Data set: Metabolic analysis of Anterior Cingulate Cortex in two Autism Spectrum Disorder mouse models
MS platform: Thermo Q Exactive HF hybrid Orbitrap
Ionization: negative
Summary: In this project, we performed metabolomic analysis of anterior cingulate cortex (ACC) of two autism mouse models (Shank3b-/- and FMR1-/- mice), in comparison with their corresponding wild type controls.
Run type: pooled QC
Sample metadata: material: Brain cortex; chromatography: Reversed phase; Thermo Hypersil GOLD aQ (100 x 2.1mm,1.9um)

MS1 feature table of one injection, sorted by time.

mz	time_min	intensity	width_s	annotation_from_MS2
111.0203	1.56	9.2e6	3
160.9360	1.60	2.5e6	2
158.9396	1.62	3.3e6	6
158.9396	1.66	4.2e6	2
173.1048	1.66	1.3e6	60	C6H14N4O2 [M-H]-
148.0442	1.72	4.4e6	10
158.9396	1.79	5.6e6	13
159.9396	1.79	2.3e6	44
160.9360	1.84	8.0e6	39
135.0315	1.87	3.7e7	3	C5H3N4O-
135.0315	1.90	4.2e7	2
180.0670	1.91	9.9e6	12	Tyrosine, C9H11NO3 [M-H]-
238.9132	1.91	1.3e6	43
135.0315	1.97	5.4e7	4
251.9704	1.97	2.5e6	13
234.9576	1.97	1.5e6	11
117.9291	1.98	1.5e6	288
135.0315	1.99	5.4e7	5
151.0265	1.99	2.0e7	12
116.9289	1.99	1.4e7	33
250.9726	1.99	1.8e6	13
250.9520	2.00	1.4e6	11
130.0876	2.13	1.7e7	5
243.0627	2.14	9.1e6	14
235.9741	2.22	2.4e7	519
234.9762	2.22	1.7e7	520
236.9715	2.22	6.4e6	517
130.0877	2.23	1.3e7	3
130.0876	2.27	4.1e7	3
307.0477	2.29	2.6e6	8
130.0876	2.30	4.7e7	4
116.9289	2.30	1.2e7	25
115.9211	2.30	5.6e6	36
306.0500	2.31	1.5e6	8
131.0911	2.34	2.6e6	4
160.9360	2.35	6.5e6	12
177.9686	2.43	2.6e6	314
160.9360	2.48	5.0e6	6
221.9585	2.51	2.0e6	315
218.1039	2.54	1.3e6	10	C9H16NO5-
116.9289	2.60	9.9e6	3
160.9360	2.60	4.7e6	3
115.9211	2.60	3.1e6	3
115.9210	2.83	2.7e6	1
160.9360	2.90	4.4e6	6
160.9360	2.96	4.4e6	3
160.9360	2.97	4.3e6	2
115.9211	3.00	3.4e6	25
160.9360	3.01	4.3e6	2
160.9360	3.04	4.3e6	3
160.9360	3.09	4.3e6	6
267.0740	3.14	2.7e7	23
268.0775	3.15	2.7e6	22
194.9062	3.16	1.4e6	38
116.9289	3.18	1.2e7	108
158.9396	3.18	6.0e6	152
160.9360	3.18	4.0e6	5
160.9360	3.26	3.8e6	4
160.9360	3.33	3.4e6	2
160.9360	3.37	3.3e6	8
282.0851	3.39	1.7e6	24
160.9360	3.55	3.0e6	10
160.9360	3.72	2.9e6	1
160.9360	3.86	2.9e6	8
160.9360	3.89	3.2e6	2
115.9212	3.96	2.1e6	2
160.9360	3.97	3.8e6	5
160.9360	4.01	4.1e6	6
160.9360	4.11	3.3e6	6
160.9360	4.21	3.1e6	2
160.9360	4.24	3.1e6	4
160.9360	4.33	3.0e6	4
160.9360	4.38	2.9e6	2
160.9360	4.46	3.1e6	4
158.9396	4.48	3.2e6	4
160.9360	4.51	3.2e6	3
160.9360	4.53	3.2e6	1
160.9360	4.57	3.4e6	3
160.9360	4.61	4.0e6	2
160.9360	4.64	4.6e6	2
116.9289	4.67	1.1e7	4
158.9396	4.67	4.6e6	18
159.9396	4.67	1.6e6	129
115.9211	4.68	2.6e6	3
164.0721	4.72	1.3e7	14	C9H11NO2 [M-H]-
116.9289	4.74	1.1e7	37
159.9396	4.77	1.7e6	8
158.9396	4.91	3.4e6	6
158.9396	5.01	3.3e6	2
158.9396	5.03	3.2e6	2
158.9396	5.09	3.3e6	3
158.9396	5.15	3.3e6	2
158.9396	5.17	3.3e6	3
160.9360	5.23	6.3e6	35
158.9396	5.23	3.3e6	1
159.9396	5.33	1.8e6	30
158.9396	5.34	3.5e6	8
116.9289	5.34	9.4e6	10
159.9396	5.44	2.0e6	17
158.9396	5.44	3.5e6	3
160.9360	5.46	7.1e6	16
158.9396	5.47	3.5e6	3
158.9396	5.51	3.5e6	3
158.9396	5.58	3.5e6	3
158.9396	5.77	3.6e6	8
158.9396	5.79	3.5e6	1
158.9396	5.82	3.7e6	2
160.9360	5.85	7.7e6	28
159.9396	5.85	2.2e6	22
158.9396	5.85	3.8e6	5
158.9396	5.99	3.6e6	2
158.9396	6.01	3.6e6	2
158.9396	6.10	3.7e6	4
116.9289	6.14	8.7e6	8
160.9360	6.14	8.5e6	8
158.9397	6.14	4.2e6	3
159.9396	6.14	2.4e6	58
115.9211	6.14	7.5e6	51
203.0832	6.16	8.4e6	6	Tryptophan, C11H12N2O2 [M-H]-
116.9289	6.17	8.7e6	128
160.9360	6.17	8.6e6	11
158.9397	6.27	3.5e6	1
160.9360	6.38	7.4e6	8
158.9397	6.38	3.3e6	4
158.9397	6.45	3.2e6	2
160.9360	6.49	7.1e6	5
158.9397	6.49	3.3e6	3
158.9397	6.56	3.2e6	7
158.9397	6.65	3.3e6	2
158.9397	6.74	3.3e6	4
158.9397	6.83	3.3e6	6
160.9360	6.86	7.8e6	19
158.9397	6.88	3.4e6	3
158.9397	6.94	3.3e6	4
160.9360	6.96	7.7e6	8
158.9397	7.04	3.1e6	4
158.9397	7.07	3.3e6	4
158.9397	7.20	3.1e6	7
158.9397	7.34	3.1e6	7
160.9360	7.34	7.9e6	23
158.9397	7.42	3.0e6	2
158.9397	7.45	3.0e6	3
158.9397	7.51	2.9e6	2
160.9360	7.54	7.2e6	4
160.9360	7.61	7.2e6	2
158.9397	7.62	3.1e6	6
160.9360	7.66	7.3e6	6
158.9397	7.67	3.2e6	3
158.9397	7.68	2.9e6	1
158.9397	7.76	3.2e6	11
121.0299	7.86	1.3e6	11
160.9360	7.86	7.3e6	11
158.9397	7.91	3.1e6	2
158.9397	7.94	3.0e6	1
130.9446	7.98	1.3e6	104
160.9360	8.02	7.5e6	10
158.9397	8.03	3.2e6	3
158.9397	8.06	3.0e6	1
158.9397	8.16	3.0e6	3
158.9397	8.30	3.3e6	6
116.9289	8.35	6.4e6	6
158.9397	8.36	3.5e6	5
160.9360	8.38	8.0e6	19
116.9289	8.40	6.1e6	2
160.9360	8.41	7.6e6	1
158.9397	8.41	3.4e6	5
130.9446	8.47	1.4e6	24
158.9397	8.48	3.3e6	2
158.9397	8.54	3.5e6	6
160.9360	8.59	7.8e6	9
130.9446	8.59	1.6e6	14
158.9397	8.64	3.2e6	3
158.9397	8.70	3.3e6	2
158.9397	8.79	3.3e6	3
130.9446	8.83	1.6e6	8
160.9360	8.84	8.4e6	12
116.9289	8.96	7.3e6	48
158.9397	8.97	5.4e6	16
100.9340	8.97	1.7e6	48
160.9360	8.98	1.1e7	9
130.9446	8.98	1.9e6	9
200.8595	8.99	2.9e6	262
149.0612	9.02	1.9e7	4
130.9446	9.05	1.8e6	17
158.9397	9.09	4.3e6	2
100.9340	9.09	1.6e6	4
158.9397	9.12	4.1e6	2
160.9360	9.20	9.1e6	7
158.9397	9.20	4.1e6	4
160.9360	9.31	8.8e6	1
116.9289	9.32	6.5e6	10
160.9360	9.36	9.0e6	5
158.9397	9.38	4.0e6	17
130.9446	9.41	1.9e6	10
160.9360	9.45	8.8e6	3
130.9446	9.49	1.9e6	9
158.9397	9.69	3.8e6	5
158.9397	9.75	4.7e6	2
158.9397	9.78	5.6e6	5
115.9210	9.78	2.1e7	109
160.9360	9.78	1.1e7	22
130.9446	9.78	2.1e6	14
116.9289	9.81	7.3e6	23
130.9446	9.86	2.1e6	10
116.9289	9.87	6.8e6	10
158.9397	9.93	4.2e6	3
160.9360	9.98	9.9e6	4
158.9397	9.98	4.4e6	5
158.9397	10.08	4.0e6	3
158.9397	10.13	4.1e6	4
165.0414	10.17	2.5e6	4
160.9360	10.21	1.0e7	14
129.0926	10.21	1.5e6	3
130.9446	10.23	2.1e6	14
158.9397	10.25	4.2e6	7
158.9397	10.41	3.9e6	3
130.9446	10.41	2.2e6	11
130.9446	10.46	2.1e6	4
130.9446	10.51	2.1e6	4
158.9397	10.52	4.1e6	3
158.9397	10.56	3.8e6	5
158.9397	10.67	3.7e6	2
158.9397	10.70	3.7e6	1
130.9446	10.75	2.1e6	16
158.9397	10.75	3.6e6	6
134.8951	10.75	2.1e6	166
160.9360	10.79	1.0e7	34
130.9446	10.83	2.1e6	3
143.1082	10.83	2.6e6	6
116.9289	10.83	6.6e6	11
158.9397	10.85	4.0e6	4
242.1768	10.85	3.4e6	4	C13H24NO3-
134.8951	10.85	2.3e6	14
158.9397	10.96	3.8e6	9
116.9289	11.05	6.5e6	8
115.9210	11.10	2.2e7	19
160.9360	11.10	1.1e7	19
158.9397	11.10	4.2e6	8
130.9446	11.11	2.2e6	16
130.9446	11.27	2.3e6	16
160.9360	11.34	1.1e7	16
100.9340	11.35	2.1e6	133
143.1082	11.37	6.0e6	4
158.9397	11.38	4.1e6	4
116.9289	11.43	6.7e6	20
158.9397	11.43	4.3e6	9
130.9446	11.46	2.3e6	7
100.9340	11.46	2.3e6	13
351.2187	11.52	2.9e6	4
353.2344	11.55	3.4e6	3	dinoprost, C20H34O5 [M-H]-
100.9340	11.58	2.3e6	6
130.9446	11.59	2.3e6	20
158.9397	11.60	4.2e6	3
158.9397	11.67	4.1e6	8
239.0680	11.70	2.2e6	4	C10H11N2O5-
293.1767	11.94	7.1e6	4	C17H25O4-
160.9360	11.96	1.2e7	38
116.9289	11.96	7.1e6	18
116.9214	11.97	3.1e6	209
374.2458	11.98	8.5e6	4	C21H32N3O3-
434.2672	11.98	3.9e6	4
130.9446	11.99	3.4e6	12
204.9429	11.99	2.7e6	270
203.9465	12.01	1.3e6	273
130.9446	12.04	2.7e6	10
216.8544	12.05	4.3e6	129
160.9360	12.06	1.2e7	3
445.1872	12.07	7.5e7	5
431.1722	12.07	3.6e6	4
158.9397	12.10	4.0e6	32
159.9397	12.10	3.4e6	436
134.8951	12.11	2.6e6	75
157.1238	12.18	4.2e7	4
160.9360	12.18	1.1e7	3
239.0602	12.21	1.3e7	4
223.0289	12.21	5.8e6	4
240.0600	12.21	1.6e6	4
241.0572	12.21	1.2e6	4
160.9360	12.34	1.2e7	19
174.9516	12.37	2.2e6	93
115.9210	12.41	3.6e7	77
233.0438	12.41	1.2e6	13
218.0317	12.41	6.2e6	13
130.9446	12.41	3.8e6	19
116.9289	12.42	7.3e6	123
158.9397	12.42	7.1e6	9
219.0281	12.42	5.0e6	13
116.9214	12.42	4.2e6	43
132.9239	12.42	3.6e6	9
100.9340	12.42	3.5e6	72
217.0354	12.42	3.0e6	14
113.9266	12.42	1.6e6	219
232.0474	12.45	1.4e6	13
160.9360	12.68	1.2e7	12
130.9446	12.68	2.3e6	12
261.0424	12.68	1.7e6	204
473.2187	12.69	3.7e7	5
459.2045	12.69	1.5e6	4
204.9429	12.71	2.6e6	101
216.8544	12.72	4.6e6	92
179.1083	12.74	2.0e6	7
407.2814	12.79	1.6e6	4
160.9360	12.80	1.0e7	7
171.1395	12.80	1.1e7	4
235.1709	12.81	3.3e6	5
279.1973	12.87	7.6e6	4
257.1766	12.89	2.2e6	4
313.2393	12.94	4.3e6	4	C18H33O4-
160.9360	13.00	1.1e7	12
220.0274	13.00	1.2e6	218
130.9446	13.01	2.1e6	19
282.2082	13.06	1.8e6	16
269.2130	13.07	3.2e6	4	C16H29O3-
263.0352	13.07	2.0e6	202
315.2549	13.09	1.6e6	3
306.0460	13.13	1.3e6	113
313.0793	13.16	5.7e6	4
116.9214	13.16	2.4e6	51
271.2286	13.26	1.6e6	4
233.1553	13.27	2.5e6	5
262.0388	13.28	2.9e6	203
315.2549	13.28	2.5e6	4
185.1552	13.32	4.7e6	4
269.2129	13.39	1.6e6	4
317.2131	13.40	1.7e6	4
295.2286	13.43	5.1e6	4
343.2287	13.51	1.7e6	11
269.2129	13.54	1.9e6	4
250.1455	13.61	8.3e6	3
249.1866	13.63	1.5e6	6	C16H25O2-
319.2285	13.66	2.2e7	4	FA 20:4;O, C20H32O3 [M-H]-
271.2285	13.67	1.2e6	3	C16H31O3-
295.2286	13.71	4.4e6	4	C18H31O3-
116.9213	13.71	2.3e6	16
269.2129	13.71	2.8e6	4	C16H29O3-
354.2658	13.71	1.9e6	5
294.2446	13.71	1.2e6	5
199.1708	13.74	7.7e7	4
165.0413	13.76	4.7e6	4
265.1485	13.77	4.8e7	3
356.2815	13.77	5.3e6	5
365.0739	13.77	4.9e6	3
243.1971	13.77	1.9e6	3
297.1537	13.77	8.4e6	5
297.2442	13.77	8.3e6	5
271.2285	13.82	1.6e6	4
269.2129	13.90	5.6e6	4	C16H29O3-
205.1604	13.90	5.5e6	5
317.2130	13.95	1.6e6	4
319.2286	13.96	2.9e6	4
225.1865	13.99	3.7e6	7
271.2285	14.00	3.4e6	3	C16H31O3-
249.1865	14.01	1.4e6	4
299.2599	14.02	2.8e6	4
309.1747	14.04	2.7e7	3
160.9360	14.05	8.3e6	3
409.1005	14.05	1.6e6	3
297.2442	14.09	8.7e6	4	C18H33O3-
160.9360	14.09	8.6e6	3
311.1692	14.10	5.0e7	5
411.0950	14.10	5.0e6	5
213.1866	14.11	7.9e6	4
275.2022	14.15	1.3e6	5
269.2129	14.15	9.9e6	3
160.9360	14.16	7.9e6	2
275.1692	14.17	1.5e6	4
353.2011	14.18	2.3e7	3
295.2286	14.18	3.8e6	3
385.3078	14.20	3.0e6	5
271.2285	14.21	5.1e6	4	C16H31O3-
239.0602	14.23	3.3e6	4
223.0289	14.23	1.4e6	4
160.9360	14.24	7.3e6	3
397.2273	14.25	1.3e7	4
251.2022	14.25	2.2e6	4
299.2023	14.27	1.3e6	3
160.9360	14.28	7.6e6	4
441.2538	14.28	6.6e6	4
485.2804	14.32	3.0e6	4
411.3239	14.34	1.9e6	5	C23H43N2O4-
219.1759	14.35	8.1e6	7
160.9360	14.35	7.0e6	8
239.2022	14.35	5.3e6	5
295.2285	14.37	8.1e6	4	C18H31O3-
425.1107	14.39	6.7e6	5
325.1848	14.40	7.4e7	5
293.1799	14.41	3.0e7	4	C14H29O4S-
297.2441	14.41	4.7e6	5
393.1053	14.41	1.7e6	4
227.2020	14.43	1.3e8	4
325.2174	14.44	3.3e6	3
434.2381	14.44	1.2e6	4
301.2180	14.45	1.5e7	4
271.2285	14.45	1.2e7	4
459.1921	14.45	3.0e6	12
341.1799	14.45	1.3e6	5
277.2179	14.47	1.8e7	4
160.9360	14.47	6.0e6	3
399.1705	14.47	2.7e6	13
410.2380	14.48	1.6e7	4
